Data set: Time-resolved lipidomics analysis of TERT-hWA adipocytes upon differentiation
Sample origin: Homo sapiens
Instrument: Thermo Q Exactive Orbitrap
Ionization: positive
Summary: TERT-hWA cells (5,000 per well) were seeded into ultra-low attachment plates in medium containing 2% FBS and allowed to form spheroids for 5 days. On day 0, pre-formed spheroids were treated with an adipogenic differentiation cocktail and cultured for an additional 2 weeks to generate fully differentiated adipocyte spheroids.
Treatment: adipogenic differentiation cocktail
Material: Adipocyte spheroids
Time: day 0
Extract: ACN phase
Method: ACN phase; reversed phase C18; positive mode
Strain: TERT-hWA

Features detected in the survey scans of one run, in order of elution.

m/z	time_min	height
297.1313	12.25	4.1e4
332.9996	12.25	4.1e4
350.2177	12.30	5.2e4
381.1890	12.30	4.3e4
641.5126	12.34	1.2e5
636.5575	12.34	7.9e4
718.5754	12.34	7.7e4
342.3005	12.34	4.1e4
277.1425	12.34	3.6e4
397.1841	12.34	3.5e4
271.2271	12.38	3.9e4
796.5847	12.43	7.4e4
300.2538	12.43	4.0e4
407.2826	12.43	3.8e4
536.8037	12.48	3.5e4
408.3111	12.52	3.6e4
672.5260	12.52	3.6e4
796.6224	12.57	4.6e4
698.7924	12.57	4.4e4
271.1899	12.57	3.8e4
538.8004	12.57	3.5e4
406.3296	12.57	3.5e4
293.1364	12.57	3.3e4
310.2230	12.61	4.6e4
830.8091	12.61	3.9e4
954.7569	12.61	3.5e4
489.8768	12.61	3.2e4
283.1156	12.66	3.9e4
820.7796	12.66	3.3e4
402.8249	12.70	4.0e4
400.8281	12.70	3.9e4
812.6729	12.75	7.1e4
551.5521	12.75	5.2e4
260.1941	12.75	3.8e4
309.2840	12.75	3.6e4
283.1905	12.75	3.4e4
610.5408	12.79	9.7e4
562.8181	12.79	6.0e4
360.3113	12.84	3.7e4
811.6693	12.88	1.3e5
720.5908	12.88	8.6e4
588.5338	12.88	6.2e4
352.2481	12.88	4.2e4
316.2486	12.88	4.1e4
341.1945	12.88	3.3e4
294.2644	12.88	3.3e4
768.5530	12.92	1.0e5
488.5043	12.97	6.8e4
332.0059	12.97	3.6e4
273.1390	13.01	4.3e4
448.3506	13.01	3.7e4
302.2329	13.01	3.6e4
803.5449	13.01	3.2e4
257.0998	13.06	4.3e4
560.4237	13.06	3.9e4
585.4765	13.06	3.6e4
336.2385	13.06	3.5e4
759.6385	13.10	8.9e4
784.5838	13.10	4.6e4
271.2271	13.10	4.0e4
476.9055	13.10	3.8e4
419.3522	13.15	1.2e5
943.7366	13.15	9.3e4
590.5540	13.15	7.3e4
389.3463	13.15	5.1e4
415.1859	13.15	4.4e4
286.2744	13.15	4.2e4
285.2427	13.15	3.8e4
785.6539	13.19	1.0e5
355.2811	13.19	4.5e4
750.5604	13.19	4.1e4
346.0322	13.19	3.7e4
786.2542	13.23	9.2e4
480.1585	13.23	4.4e4
393.2875	13.23	4.2e4
557.4462	13.28	4.5e4
421.8889	13.28	4.2e4
427.8470	13.28	4.1e4
352.9830	13.28	3.4e4
431.2384	13.32	5.1e4
495.8343	13.32	3.7e4
635.8798	13.37	4.3e4
470.2460	13.37	3.5e4
954.7561	13.41	3.5e4
799.6699	13.46	6.5e4
470.8126	13.46	4.2e4
305.2525	13.46	4.1e4
330.2641	13.46	4.0e4
1032.7735	13.46	3.7e4
652.6725	13.50	1.4e5
596.6099	13.50	1.3e5
638.6568	13.50	1.3e5
624.6414	13.50	6.5e4
300.2537	13.50	4.6e4
274.1714	13.50	3.7e4
601.4722	13.59	3.9e4
617.5125	13.63	1.5e5
612.5572	13.63	7.9e4
776.8063	13.63	4.6e4
367.1732	13.63	4.1e4
